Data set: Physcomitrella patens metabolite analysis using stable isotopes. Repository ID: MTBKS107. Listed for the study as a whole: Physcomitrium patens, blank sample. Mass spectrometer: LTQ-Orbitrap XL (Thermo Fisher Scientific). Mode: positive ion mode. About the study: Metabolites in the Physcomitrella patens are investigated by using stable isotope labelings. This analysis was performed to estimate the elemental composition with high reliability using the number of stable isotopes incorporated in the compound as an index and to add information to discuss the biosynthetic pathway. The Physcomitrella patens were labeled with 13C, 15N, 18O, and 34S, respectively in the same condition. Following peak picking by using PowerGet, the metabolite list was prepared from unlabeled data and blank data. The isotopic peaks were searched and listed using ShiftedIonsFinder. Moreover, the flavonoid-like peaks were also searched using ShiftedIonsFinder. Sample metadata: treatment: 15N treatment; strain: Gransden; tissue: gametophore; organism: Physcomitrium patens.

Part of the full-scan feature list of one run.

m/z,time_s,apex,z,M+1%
866.423,1711,1.0e6,1,40
351.128,1711,7.6e5,1,14
249.060,1711,7.3e5,1,9
369.139,1711,6.3e5,1,14
425.202,1711,4.1e5,1,20
849.396,1711,4.0e5,1,41
406.056,1711,3.2e5,1,12
231.050,1711,2.9e5,1,10
247.045,1711,2.8e5,1,9
447.184,1711,2.8e5,1,17
317.123,1711,2.5e5,1,13
177.148,1711,2.2e5,1,10
195.087,1729,4.5e5,-,-
223.063,1731,9.6e5,-,-
539.248,1738,6.8e5,1,30
171.149,1762,6.9e5,1,9
171.149,1764,6.4e5,1,10
370.306,1773,3.1e5,1,22
325.248,1773,2.9e5,1,19
539.248,1781,4.1e5,1,30
271.242,1795,2.4e5,1,21
223.063,1802,1.0e6,-,-
571.086,1807,3.5e5,1,35
264.232,1809,5.7e5,1,19
335.183,1816,3.3e5,1,17
571.086,1838,4.5e5,1,33
244.190,1893,4.0e5,1,14
195.087,1925,3.5e5,-,-
195.087,1952,3.4e5,-,-
195.087,2009,3.3e5,-,-
214.253,2084,3.1e5,1,15
195.087,2096,3.0e5,-,-
195.087,2110,2.8e5,-,-
228.268,2113,2.2e5,1,15
228.195,2132,5.1e5,1,12
432.238,2135,2.2e5,1,27
199.180,2139,1.2e6,1,13
297.082,2151,2.6e5,-,-
223.063,2168,6.5e5,-,-
223.064,2213,2.8e5,-,-
241.567,2223,2.5e5,2,25
387.180,2225,4.1e6,1,23
404.207,2225,4.0e6,1,24
432.238,2225,3.2e6,1,26
790.380,2225,1.9e6,1,47
249.206,2233,2.6e6,1,13
294.264,2233,1.1e6,1,15
266.233,2233,8.3e5,1,15
195.088,2240,2.5e5,-,-
219.187,2252,3.1e5,1,12
195.088,2275,2.4e5,-,-
225.196,2279,1.5e6,1,20
432.238,2279,2.3e5,1,28
449.385,2284,3.0e5,1,29
599.409,2326,1.3e6,1,42
389.112,2405,2.3e5,-,-
288.253,2422,2.7e5,1,17
215.158,2430,3.4e5,1,10
271.242,2465,8.7e5,1,21
599.409,2494,2.2e6,1,43
284.331,2511,2.2e5,1,17
496.340,2526,3.4e5,-,-
497.337,2526,3.0e5,1,28
599.410,2543,3.6e5,1,42
374.363,2548,2.4e5,1,24
440.410,2553,4.7e5,1,30
326.378,2573,3.5e5,1,24
583.414,2588,2.3e6,1,44
200.201,2649,2.9e5,-,-
463.131,2652,2.5e5,-,-
200.201,2656,1.1e6,1,13
958.646,2690,1.3e6,1,57
617.514,2695,6.3e5,-,-
468.441,2695,5.1e5,1,32
779.567,2712,3.5e5,-,-
618.518,2712,2.7e5,-,-
591.499,2727,2.9e5,-,-
267.172,2735,2.5e5,1,11
532.355,2745,1.1e6,1,32
932.631,2745,6.6e5,-,-
504.324,2745,2.4e5,1,31
568.457,2750,2.5e5,1,35
316.285,2753,2.7e5,1,19
888.532,2758,2.9e5,1,46
440.358,2758,2.4e5,1,19
618.428,2763,7.7e5,1,45
396.332,2770,2.6e5,1,23
933.634,2786,3.7e5,-,-
618.428,2840,4.6e5,1,44
371.101,2856,3.0e5,-,-
660.432,2865,2.3e5,1,37
338.341,2872,9.1e6,1,23
792.562,2885,5.4e5,1,48
826.516,2887,4.1e5,1,47
568.427,2920,2.2e6,1,42
551.425,2920,1.8e6,1,43
554.176,2920,6.3e5,1,33
724.463,2934,2.5e5,1,42
685.421,2944,2.2e5,1,36
284.295,2946,8.9e5,1,19
